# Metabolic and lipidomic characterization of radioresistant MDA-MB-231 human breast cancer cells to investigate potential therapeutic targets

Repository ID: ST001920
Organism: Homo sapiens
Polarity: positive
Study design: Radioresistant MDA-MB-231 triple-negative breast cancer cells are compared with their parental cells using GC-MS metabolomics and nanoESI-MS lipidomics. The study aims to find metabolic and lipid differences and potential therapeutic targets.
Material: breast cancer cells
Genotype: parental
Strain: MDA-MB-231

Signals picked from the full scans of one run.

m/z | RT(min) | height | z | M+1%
1033.8 | 0.31 | 1.7e4 | - | -
586.2 | 0.31 | 1.4e4 | - | -
641.8 | 0.31 | 1.3e4 | - | -
1054.0 | 0.31 | 1.2e4 | - | -
1032.1 | 0.31 | 1.1e4 | - | -
692.3 | 0.31 | 1.1e4 | - | -
551.0 | 0.31 | 1.1e4 | - | -
693.4 | 0.31 | 1.0e4 | - | -
535.2 | 0.31 | 1.0e4 | - | -
632.1 | 0.31 | 9.9e3 | - | -
579.6 | 0.31 | 2.0e4 | - | -
615.2 | 0.31 | 2.0e4 | - | -
832.4 | 0.31 | 2.0e4 | 1 | 84
831.1 | 0.31 | 1.8e4 | - | -
806.6 | 0.31 | 1.7e4 | - | -
1041.8 | 0.31 | 1.7e4 | - | -
828.2 | 0.31 | 1.5e4 | - | -
624.2 | 0.31 | 1.4e4 | - | -
599.4 | 0.31 | 1.1e4 | - | -
817.7 | 0.32 | 1.8e4 | - | -
795.6 | 0.32 | 1.8e4 | - | -
799.3 | 0.32 | 1.8e4 | - | -
747.4 | 0.32 | 1.8e4 | - | -
1038.8 | 0.32 | 1.4e4 | - | -
537.2 | 0.32 | 1.3e4 | - | -
840.4 | 0.32 | 1.2e4 | - | -
958.0 | 0.32 | 1.2e4 | - | -
582.4 | 0.32 | 1.1e4 | - | -
745.5 | 0.32 | 1.1e4 | - | -
839.9 | 0.32 | 1.0e4 | - | -
587.1 | 0.32 | 9.4e3 | - | -
814.4 | 0.32 | 1.7e4 | - | -
809.6 | 0.32 | 1.6e4 | - | -
642.0 | 0.32 | 1.5e4 | - | -
687.3 | 0.32 | 1.3e4 | - | -
1015.6 | 0.32 | 1.3e4 | - | -
604.8 | 0.32 | 1.1e4 | - | -
1167.9 | 0.32 | 1.1e4 | - | -
1098.8 | 0.32 | 9.5e3 | - | -
1033.2 | 0.32 | 1.6e4 | - | -
750.4 | 0.32 | 1.5e4 | - | -
1071.5 | 0.32 | 1.5e4 | - | -
748.1 | 0.32 | 1.4e4 | - | -
1054.2 | 0.32 | 1.4e4 | - | -
640.1 | 0.32 | 1.4e4 | - | -
841.1 | 0.32 | 1.2e4 | - | -
566.2 | 0.32 | 1.2e4 | - | -
1029.8 | 0.32 | 1.1e4 | - | -
621.4 | 0.32 | 1.1e4 | - | -
1088.0 | 0.32 | 1.0e4 | - | -
734.1 | 0.32 | 1.8e4 | - | -
730.5 | 0.32 | 1.8e4 | 1 | 57
835.3 | 0.32 | 1.8e4 | - | -
1044.4 | 0.32 | 1.7e4 | 1 | 70
770.5 | 0.32 | 1.4e4 | - | -
630.9 | 0.32 | 1.4e4 | - | -
600.8 | 0.32 | 1.3e4 | - | -
808.1 | 0.32 | 1.3e4 | - | -
533.1 | 0.32 | 1.3e4 | - | -
591.2 | 0.32 | 1.3e4 | - | -
1045.3 | 0.32 | 1.3e4 | - | -
1080.0 | 0.32 | 1.2e4 | - | -
763.5 | 0.32 | 1.0e4 | - | -
904.2 | 0.32 | 9.9e3 | - | -
565.3 | 0.32 | 9.8e3 | - | -
585.3 | 0.32 | 2.0e4 | - | -
944.2 | 0.32 | 1.8e4 | 1 | 65
794.8 | 0.32 | 1.8e4 | - | -
598.2 | 0.32 | 1.5e4 | - | -
772.6 | 0.32 | 1.5e4 | - | -
619.2 | 0.32 | 1.4e4 | - | -
702.3 | 0.32 | 1.3e4 | - | -
1069.7 | 0.32 | 1.3e4 | - | -
1070.3 | 0.32 | 1.3e4 | - | -
813.2 | 0.32 | 1.2e4 | - | -
1104.7 | 0.32 | 1.1e4 | - | -
620.5 | 0.32 | 9.3e3 | - | -
744.4 | 0.33 | 2.0e4 | - | -
627.4 | 0.33 | 1.7e4 | - | -
629.0 | 0.33 | 1.6e4 | - | -
835.6 | 0.33 | 1.6e4 | - | -
612.0 | 0.33 | 1.5e4 | - | -
960.3 | 0.33 | 1.5e4 | - | -
828.3 | 0.33 | 1.4e4 | - | -
614.3 | 0.33 | 1.4e4 | - | -
716.7 | 0.33 | 1.4e4 | - | -
827.3 | 0.33 | 1.3e4 | - | -
1058.8 | 0.33 | 1.3e4 | - | -
644.7 | 0.33 | 1.1e4 | - | -
1098.4 | 0.33 | 1.0e4 | - | -
481.6 | 0.33 | 1.0e4 | - | -
751.3 | 0.33 | 9.3e3 | - | -
824.6 | 0.33 | 1.8e4 | - | -
959.9 | 0.33 | 1.7e4 | - | -
590.9 | 0.33 | 1.7e4 | - | -
1041.1 | 0.33 | 1.5e4 | - | -
752.4 | 0.33 | 1.4e4 | - | -
843.0 | 0.33 | 1.4e4 | - | -
600.9 | 0.33 | 1.3e4 | - | -
735.1 | 0.33 | 1.3e4 | - | -
1027.1 | 0.33 | 1.3e4 | - | -
828.6 | 0.33 | 1.2e4 | - | -
622.3 | 0.33 | 1.2e4 | - | -
1157.3 | 0.33 | 1.1e4 | - | -
919.1 | 0.33 | 1.1e4 | - | -
1052.0 | 0.33 | 1.0e4 | - | -
668.4 | 0.33 | 1.0e4 | - | -
815.6 | 0.33 | 2.1e4 | - | -
614.1 | 0.33 | 1.8e4 | - | -
825.1 | 0.33 | 1.8e4 | - | -
773.1 | 0.33 | 1.5e4 | - | -
1019.6 | 0.33 | 1.4e4 | - | -
565.1 | 0.33 | 1.4e4 | - | -
690.4 | 0.33 | 1.2e4 | - | -
1096.3 | 0.33 | 1.2e4 | - | -
688.4 | 0.33 | 9.7e3 | - | -
577.5 | 0.33 | 2.1e4 | - | -
746.1 | 0.33 | 1.6e4 | - | -
773.5 | 0.33 | 1.5e4 | - | -
685.4 | 0.33 | 1.2e4 | - | -
1063.0 | 0.33 | 1.2e4 | 1 | 96
1108.7 | 0.33 | 1.1e4 | - | -
811.0 | 0.33 | 1.7e4 | - | -
523.0 | 0.33 | 1.7e4 | - | -
1038.2 | 0.33 | 1.6e4 | - | -
813.8 | 0.33 | 1.2e4 | - | -
686.6 | 0.33 | 1.1e4 | - | -
921.4 | 0.33 | 1.0e4 | - | -
704.5 | 0.34 | 2.1e4 | - | -
1168.4 | 0.34 | 1.9e4 | - | -
504.6 | 0.34 | 1.8e4 | - | -
641.2 | 0.34 | 1.7e4 | - | -
1042.6 | 0.34 | 1.6e4 | - | -
830.0 | 0.34 | 1.5e4 | - | -
813.5 | 0.34 | 1.5e4 | - | -
1056.2 | 0.34 | 1.4e4 | 1 | 79
852.4 | 0.34 | 1.3e4 | - | -
716.4 | 0.34 | 1.2e4 | - | -
484.8 | 0.34 | 1.2e4 | - | -
675.4 | 0.34 | 1.0e4 | - | -
1026.0 | 0.34 | 9.3e3 | - | -
623.5 | 0.34 | 2.0e4 | - | -
607.0 | 0.34 | 1.7e4 | - | -
1060.0 | 0.34 | 1.6e4 | - | -
1014.7 | 0.34 | 1.6e4 | - | -
807.6 | 0.34 | 1.5e4 | - | -
1026.5 | 0.34 | 1.4e4 | - | -
692.6 | 0.34 | 1.1e4 | - | -
628.4 | 0.34 | 1.0e4 | - | -
649.0 | 0.34 | 9.9e3 | - | -
656.1 | 0.34 | 9.5e3 | - | -
719.0 | 0.34 | 2.0e4 | - | -
895.2 | 0.34 | 1.9e4 | 1 | 86
1036.0 | 0.34 | 1.8e4 | - | -
1081.8 | 0.34 | 1.7e4 | - | -
842.6 | 0.34 | 1.7e4 | - | -
617.7 | 0.34 | 1.6e4 | - | -
775.7 | 0.34 | 1.6e4 | - | -
831.1 | 0.34 | 1.5e4 | - | -
679.7 | 0.34 | 1.3e4 | - | -
1155.2 | 0.34 | 1.2e4 | - | -
684.3 | 0.34 | 1.1e4 | - | -
633.2 | 0.34 | 1.1e4 | - | -
658.7 | 0.34 | 9.7e3 | - | -
564.3 | 0.34 | 1.6e4 | - | -
684.0 | 0.34 | 1.5e4 | - | -
1155.8 | 0.34 | 1.5e4 | - | -
617.2 | 0.34 | 1.3e4 | - | -
645.3 | 0.34 | 1.3e4 | - | -
840.8 | 0.34 | 1.2e4 | - | -
894.9 | 0.34 | 1.2e4 | - | -
671.1 | 0.34 | 1.1e4 | - | -
822.8 | 0.34 | 2.0e4 | - | -
622.6 | 0.34 | 1.7e4 | - | -
849.4 | 0.34 | 1.6e4 | - | -
1027.4 | 0.34 | 1.5e4 | - | -
754.5 | 0.34 | 1.4e4 | - | -
1007.4 | 0.34 | 1.3e4 | - | -
763.9 | 0.34 | 1.2e4 | - | -
1059.3 | 0.34 | 1.2e4 | 1 | 96
750.6 | 0.34 | 1.2e4 | - | -
591.5 | 0.34 | 1.1e4 | - | -
693.4 | 0.34 | 1.1e4 | - | -
827.9 | 0.34 | 1.0e4 | - | -
533.3 | 0.34 | 9.8e3 | - | -
806.2 | 0.35 | 2.1e4 | - | -
816.1 | 0.35 | 2.1e4 | - | -
537.4 | 0.35 | 1.4e4 | - | -
778.4 | 0.35 | 1.4e4 | - | -
1040.0 | 0.35 | 1.4e4 | - | -
1055.5 | 0.35 | 1.3e4 | - | -
600.3 | 0.35 | 1.0e4 | - | -
627.2 | 0.35 | 1.9e4 | - | -
945.1 | 0.35 | 1.7e4 | - | -
1071.7 | 0.35 | 1.5e4 | - | -
687.7 | 0.35 | 1.3e4 | - | -
1087.2 | 0.35 | 1.3e4 | - | -
1025.3 | 0.35 | 1.2e4 | - | -
1155.2 | 0.35 | 1.2e4 | - | -
960.1 | 0.35 | 1.2e4 | - | -
846.7 | 0.35 | 1.1e4 | - | -
686.1 | 0.35 | 1.1e4 | - | -
639.7 | 0.35 | 1.0e4 | - | -
775.3 | 0.35 | 2.1e4 | - | -
703.8 | 0.35 | 1.9e4 | - | -
1027.5 | 0.35 | 1.9e4 | 1 | 75
835.8 | 0.35 | 1.7e4 | - | -
595.6 | 0.35 | 1.5e4 | - | -
613.8 | 0.35 | 1.4e4 | - | -
601.0 | 0.35 | 1.4e4 | - | -
680.3 | 0.35 | 1.3e4 | - | -
1073.4 | 0.35 | 1.2e4 | - | -
849.7 | 0.35 | 1.2e4 | - | -
839.4 | 0.35 | 9.6e3 | - | -
791.1 | 0.35 | 2.1e4 | - | -
768.2 | 0.35 | 1.8e4 | - | -
811.4 | 0.35 | 1.6e4 | - | -
704.8 | 0.35 | 1.5e4 | - | -
575.8 | 0.35 | 1.4e4 | - | -
1008.3 | 0.35 | 1.2e4 | - | -
1053.7 | 0.35 | 1.2e4 | - | -
691.0 | 0.35 | 1.1e4 | - | -
932.2 | 0.35 | 1.1e4 | - | -
1070.2 | 0.35 | 9.3e3 | - | -
719.4 | 0.35 | 2.0e4 | - | -
780.5 | 0.35 | 1.6e4 | - | -
1032.9 | 0.35 | 1.4e4 | - | -
598.9 | 0.35 | 1.4e4 | - | -
580.7 | 0.35 | 1.4e4 | - | -
702.6 | 0.35 | 1.4e4 | - | -
749.4 | 0.35 | 1.3e4 | - | -
1037.7 | 0.35 | 1.3e4 | - | -
646.3 | 0.35 | 1.2e4 | - | -
843.9 | 0.35 | 1.2e4 | - | -
975.8 | 0.35 | 1.1e4 | - | -
945.9 | 0.35 | 1.1e4 | - | -
1058.4 | 0.35 | 1.0e4 | - | -
808.4 | 0.36 | 2.1e4 | - | -
1035.9 | 0.36 | 2.1e4 | - | -
585.2 | 0.36 | 2.1e4 | - | -
791.4 | 0.36 | 2.0e4 | - | -
1037.4 | 0.36 | 1.7e4 | - | -
643.0 | 0.36 | 1.4e4 | - | -
1168.1 | 0.36 | 1.3e4 | - | -
642.3 | 0.36 | 1.2e4 | - | -
1033.3 | 0.36 | 1.1e4 | - | -
935.3 | 0.36 | 1.1e4 | - | -
620.9 | 0.36 | 1.1e4 | - | -
842.0 | 0.36 | 1.1e4 | - | -
655.2 | 0.36 | 1.0e4 | - | -
772.8 | 0.36 | 2.0e4 | - | -
703.5 | 0.36 | 1.9e4 | - | -
1069.6 | 0.36 | 1.4e4 | 1 | 93
1056.8 | 0.36 | 1.4e4 | - | -
1026.8 | 0.36 | 1.2e4 | - | -
1043.6 | 0.36 | 1.1e4 | - | -
685.0 | 0.36 | 2.1e4 | - | -
985.4 | 0.36 | 2.1e4 | - | -
522.9 | 0.36 | 1.7e4 | - | -
537.1 | 0.36 | 1.6e4 | - | -
1060.6 | 0.36 | 1.5e4 | - | -
598.6 | 0.36 | 1.5e4 | - | -
763.4 | 0.36 | 1.4e4 | - | -
1130.6 | 0.36 | 1.4e4 | - | -
1042.2 | 0.36 | 1.4e4 | - | -
731.6 | 0.36 | 1.2e4 | - | -
597.2 | 0.36 | 1.1e4 | - | -
581.4 | 0.36 | 1.1e4 | - | -
550.8 | 0.36 | 1.1e4 | - | -
1128.9 | 0.36 | 1.0e4 | - | -
928.4 | 0.36 | 9.4e3 | - | -
504.6 | 0.36 | 1.8e4 | - | -
794.5 | 0.36 | 1.8e4 | - | -
776.2 | 0.36 | 1.8e4 | - | -
632.9 | 0.36 | 1.6e4 | 1 | 60
614.0 | 0.36 | 1.5e4 | - | -
771.5 | 0.36 | 1.3e4 | - | -
1074.0 | 0.36 | 1.1e4 | - | -
848.7 | 0.36 | 1.1e4 | - | -
987.3 | 0.36 | 1.1e4 | - | -
1125.4 | 0.36 | 9.8e3 | - | -
850.6 | 0.36 | 9.6e3 | - | -
1034.1 | 0.36 | 2.0e4 | - | -
1033.2 | 0.36 | 1.7e4 | - | -
1168.6 | 0.36 | 1.5e4 | - | -
730.4 | 0.36 | 1.5e4 | - | -
773.4 | 0.36 | 1.3e4 | - | -
798.2 | 0.36 | 1.2e4 | - | -
1046.1 | 0.36 | 1.2e4 | - | -
920.6 | 0.36 | 1.2e4 | - | -
522.3 | 0.36 | 1.2e4 | - | -
1156.9 | 0.36 | 1.0e4 | - | -
774.9 | 0.37 | 2.0e4 | - | -
617.2 | 0.37 | 2.0e4 | - | -
823.9 | 0.37 | 1.9e4 | - | -
522.4 | 0.37 | 1.8e4 | - | -
607.4 | 0.37 | 1.7e4 | - | -
1041.7 | 0.37 | 1.6e4 | - | -
564.4 | 0.37 | 1.5e4 | - | -
1071.8 | 0.37 | 1.4e4 | - | -
640.1 | 0.37 | 1.3e4 | - | -
1083.9 | 0.37 | 1.3e4 | - | -
1026.0 | 0.37 | 1.3e4 | - | -
944.6 | 0.37 | 1.2e4 | - | -
583.0 | 0.37 | 1.2e4 | - | -
1019.4 | 0.37 | 1.1e4 | - | -
705.5 | 0.37 | 1.0e4 | - | -
605.9 | 0.37 | 1.0e4 | - | -
625.8 | 0.37 | 1.9e4 | - | -
616.9 | 0.37 | 1.5e4 | - | -
827.5 | 0.37 | 1.4e4 | - | -
1102.5 | 0.37 | 1.4e4 | - | -
983.3 | 0.37 | 1.3e4 | - | -
724.3 | 0.37 | 1.3e4 | - | -
1044.6 | 0.37 | 1.3e4 | - | -
824.2 | 0.37 | 1.2e4 | - | -
680.8 | 0.37 | 1.2e4 | - | -
676.3 | 0.37 | 1.1e4 | - | -
1069.9 | 0.37 | 1.0e4 | - | -
1081.4 | 0.37 | 1.0e4 | - | -
764.0 | 0.37 | 1.0e4 | - | -
1069.1 | 0.37 | 9.6e3 | - | -
776.4 | 0.37 | 2.0e4 | - | -
1087.3 | 0.37 | 1.5e4 | 1 | 66
1057.9 | 0.37 | 1.4e4 | - | -
677.0 | 0.37 | 1.4e4 | - | -
778.3 | 0.37 | 1.3e4 | - | -
627.8 | 0.37 | 1.3e4 | - | -
863.5 | 0.37 | 1.2e4 | - | -
656.4 | 0.37 | 1.2e4 | - | -
935.6 | 0.37 | 1.0e4 | - | -
567.0 | 0.37 | 1.0e4 | - | -
821.2 | 0.37 | 1.9e4 | - | -
812.4 | 0.37 | 1.7e4 | - | -
744.3 | 0.37 | 1.6e4 | - | -
748.5 | 0.37 | 1.6e4 | - | -
642.6 | 0.37 | 1.6e4 | - | -
809.0 | 0.37 | 1.5e4 | - | -
1072.3 | 0.37 | 1.3e4 | - | -
781.5 | 0.37 | 1.2e4 | - | -
807.7 | 0.37 | 1.2e4 | - | -
1071.3 | 0.37 | 1.1e4 | - | -
566.2 | 0.37 | 1.1e4 | - | -
1129.5 | 0.37 | 1.1e4 | - | -
634.7 | 0.37 | 1.1e4 | - | -
908.0 | 0.37 | 1.0e4 | - | -
834.9 | 0.37 | 2.0e4 | - | -
623.4 | 0.37 | 1.7e4 | - | -
628.1 | 0.37 | 1.6e4 | - | -
586.2 | 0.37 | 1.6e4 | - | -
749.6 | 0.37 | 1.5e4 | - | -
850.3 | 0.37 | 1.3e4 | - | -
523.3 | 0.37 | 1.3e4 | - | -
906.4 | 0.37 | 1.1e4 | - | -
677.2 | 0.37 | 1.0e4 | - | -
747.5 | 0.38 | 2.1e4 | - | -
833.1 | 0.38 | 2.1e4 | - | -
1036.1 | 0.38 | 1.9e4 | - | -
769.5 | 0.38 | 1.8e4 | - | -
959.2 | 0.38 | 1.4e4 | - | -
896.6 | 0.38 | 1.4e4 | - | -
772.5 | 0.38 | 1.4e4 | - | -
827.1 | 0.38 | 1.4e4 | - | -
643.3 | 0.38 | 1.3e4 | - | -
668.2 | 0.38 | 1.2e4 | - | -
505.6 | 0.38 | 1.2e4 | - | -
565.1 | 0.38 | 1.2e4 | - | -
777.4 | 0.38 | 1.1e4 | - | -
1055.1 | 0.38 | 1.1e4 | - | -
612.7 | 0.38 | 1.9e4 | 1 | 55
703.8 | 0.38 | 1.7e4 | - | -
773.6 | 0.38 | 1.5e4 | - | -
634.1 | 0.38 | 1.3e4 | - | -
768.1 | 0.38 | 1.2e4 | - | -
575.4 | 0.38 | 1.2e4 | - | -
782.0 | 0.38 | 1.2e4 | - | -
838.4 | 0.38 | 1.1e4 | - | -
643.4 | 0.38 | 1.1e4 | - | -
829.1 | 0.38 | 1.1e4 | - | -
1053.7 | 0.38 | 1.6e4 | 1 | 97
705.5 | 0.38 | 1.5e4 | - | -
897.3 | 0.38 | 1.5e4 | - | -
742.5 | 0.38 | 1.3e4 | - | -
851.0 | 0.38 | 1.3e4 | - | -
827.5 | 0.38 | 1.2e4 | - | -
657.4 | 0.38 | 1.2e4 | - | -
841.5 | 0.38 | 1.0e4 | - | -
552.7 | 0.38 | 1.0e4 | - | -
878.1 | 0.38 | 9.3e3 | - | -
895.4 | 0.38 | 2.0e4 | - | -
1168.2 | 0.38 | 2.0e4 | 1 | 74
840.8 | 0.38 | 1.8e4 | - | -
616.4 | 0.38 | 1.8e4 | - | -
1057.1 | 0.38 | 1.7e4 | - | -
1039.2 | 0.38 | 1.6e4 | 1 | 76
1043.6 | 0.38 | 1.6e4 | - | -
1039.5 | 0.38 | 1.5e4 | 1 | 80
678.5 | 0.38 | 1.4e4 | - | -
688.3 | 0.38 | 1.3e4 | - | -
648.6 | 0.38 | 1.3e4 | - | -
